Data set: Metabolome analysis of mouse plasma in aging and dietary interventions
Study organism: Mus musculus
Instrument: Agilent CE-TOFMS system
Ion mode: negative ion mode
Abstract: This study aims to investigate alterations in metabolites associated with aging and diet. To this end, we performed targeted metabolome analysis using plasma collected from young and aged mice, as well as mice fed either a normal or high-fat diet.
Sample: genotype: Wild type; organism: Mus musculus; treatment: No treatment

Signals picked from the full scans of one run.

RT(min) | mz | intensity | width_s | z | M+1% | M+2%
23.48 | 77.996 | 4.2e3 | 112 | - | - | -
23.50 | 120.842 | 2.5e3 | 4 | - | - | -
23.50 | 61.190 | 2.3e3 | 7 | - | - | -
23.50 | 92.671 | 1.5e3 | 12 | - | - | -
23.50 | 61.810 | 1.4e3 | 13 | - | - | -
23.50 | 65.998 | 1.4e3 | 13 | - | - | -
23.51 | 60.744 | 3.0e3 | 6 | - | - | -
23.51 | 294.981 | 2.4e3 | 75 | - | - | -
23.52 | 60.509 | 3.9e3 | 8 | - | - | -
23.52 | 118.261 | 2.1e3 | 3 | - | - | -
23.52 | 152.059 | 1.4e3 | 37 | - | - | -
23.53 | 121.669 | 1.4e3 | 9 | - | - | -
23.56 | 60.477 | 4.0e3 | 5 | - | - | -
23.56 | 61.299 | 2.0e3 | 3 | - | - | -
23.56 | 118.901 | 1.6e3 | 7 | - | - | -
23.59 | 92.190 | 4.7e3 | 7 | - | - | -
23.59 | 106.021 | 1.6e3 | 5 | - | - | -
23.60 | 120.421 | 4.2e3 | 7 | - | - | -
23.61 | 60.636 | 3.4e3 | 5 | - | - | -
23.62 | 118.939 | 1.8e3 | 3 | - | - | -
23.62 | 121.688 | 1.6e3 | 5 | - | - | -
23.63 | 60.473 | 4.1e3 | 5 | - | - | -
23.64 | 60.166 | 6.6e3 | 9 | - | - | -
23.64 | 58.918 | 4.2e3 | 4 | - | - | -
23.64 | 121.790 | 1.4e3 | 3 | - | - | -
23.65 | 58.558 | 3.1e3 | 5 | - | - | -
23.65 | 144.995 | 2.5e3 | 5 | - | - | -
23.65 | 61.294 | 2.0e3 | 3 | - | - | -
23.66 | 121.861 | 1.3e3 | 5 | - | - | -
23.67 | 150.047 | 1.4e3 | 21 | - | - | -
23.69 | 61.508 | 1.8e3 | 11 | - | - | -
23.69 | 61.828 | 1.3e3 | 5 | - | - | -
23.70 | 120.581 | 3.3e3 | 3 | - | - | -
23.70 | 118.476 | 1.9e3 | 5 | - | - | -
23.72 | 194.988 | 3.0e3 | 3 | - | - | -
23.72 | 121.380 | 1.9e3 | 4 | - | - | -
23.75 | 58.726 | 4.3e3 | 7 | - | - | -
23.76 | 120.280 | 5.3e3 | 6 | - | - | -
23.76 | 121.181 | 2.3e3 | 7 | - | - | -
23.76 | 118.267 | 1.9e3 | 9 | - | - | -
23.77 | 92.335 | 2.8e3 | 8 | - | - | -
23.77 | 62.028 | 2.3e3 | 6 | - | - | -
23.77 | 61.563 | 1.7e3 | 8 | - | - | -
23.77 | 62.066 | 1.4e3 | 5 | - | - | -
23.79 | 121.342 | 2.0e3 | 6 | - | - | -
23.80 | 92.162 | 5.8e3 | 7 | - | - | -
23.80 | 120.900 | 2.4e3 | 5 | - | - | -
23.80 | 118.393 | 2.0e3 | 5 | - | - | -
23.82 | 73.031 | 1.4e3 | 130 | - | - | -
23.83 | 121.656 | 1.6e3 | 9 | - | - | -
23.83 | 61.773 | 1.4e3 | 6 | - | - | -
23.84 | 120.548 | 3.7e3 | 5 | - | - | -
23.84 | 61.262 | 2.0e3 | 7 | - | - | -
23.84 | 61.290 | 2.0e3 | 5 | - | - | -
23.85 | 60.545 | 3.6e3 | 6 | - | - | -
23.85 | 144.995 | 2.5e3 | 18 | - | - | -
23.85 | 61.189 | 2.3e3 | 6 | - | - | -
23.85 | 121.444 | 1.8e3 | 5 | - | - | -
23.85 | 61.938 | 1.3e3 | 5 | - | - | -
23.86 | 121.483 | 2.0e3 | 6 | - | - | -
23.86 | 118.881 | 1.7e3 | 10 | - | - | -
23.86 | 121.868 | 1.3e3 | 6 | - | - | -
23.87 | 61.495 | 1.8e3 | 7 | - | - | -
23.89 | 121.278 | 2.0e3 | 5 | - | - | -
23.90 | 120.241 | 6.1e3 | 5 | - | - | -
23.90 | 194.988 | 3.3e3 | 7 | - | - | -
23.91 | 92.313 | 3.1e3 | 5 | - | - | -
23.91 | 61.518 | 1.7e3 | 5 | - | - | -
23.91 | 121.675 | 1.5e3 | 7 | - | - | -
23.92 | 121.303 | 2.0e3 | 7 | - | - | -
23.92 | 65.998 | 1.6e3 | 11 | - | - | -
23.92 | 61.746 | 1.5e3 | 3 | - | - | -
23.93 | 120.172 | 7.3e3 | 8 | - | - | -
23.93 | 120.919 | 2.6e3 | 5 | - | - | -
23.93 | 60.908 | 2.5e3 | 4 | - | - | -
23.93 | 61.276 | 2.1e3 | 5 | - | - | -
23.94 | 60.161 | 6.7e3 | 8 | - | - | -
23.94 | 60.418 | 4.4e3 | 5 | - | - | -
23.95 | 77.022 | 1.6e3 | 11 | - | - | -
23.96 | 61.554 | 1.6e3 | 7 | - | - | -
23.97 | 120.280 | 5.2e3 | 8 | - | - | -
23.99 | 60.400 | 4.4e3 | 8 | - | - | -
23.99 | 120.746 | 3.0e3 | 5 | - | - | -
23.99 | 61.194 | 2.4e3 | 7 | - | - | -
23.99 | 121.252 | 2.1e3 | 6 | - | - | -
24.00 | 61.599 | 1.6e3 | 5 | - | - | -
24.01 | 60.265 | 5.7e3 | 10 | - | - | -
24.01 | 61.874 | 1.4e3 | 5 | - | - | -
24.02 | 121.650 | 1.6e3 | 3 | - | - | -
24.03 | 60.355 | 5.0e3 | 4 | - | - | -
24.03 | 58.758 | 4.1e3 | 6 | - | - | -
24.03 | 124.035 | 1.8e3 | 7 | - | - | -
24.04 | 58.686 | 3.9e3 | 5 | - | - | -
24.04 | 92.291 | 3.6e3 | 3 | - | - | -
24.06 | 119.923 | 6.8e3 | 4 | - | - | -
24.06 | 106.025 | 1.9e3 | 42 | - | - | -
24.06 | 118.634 | 1.8e3 | 7 | - | - | -
24.06 | 61.582 | 1.7e3 | 4 | - | - | -
24.06 | 682.029 | 1.5e3 | 30 | - | - | -
24.07 | 120.715 | 3.0e3 | 5 | - | - | -
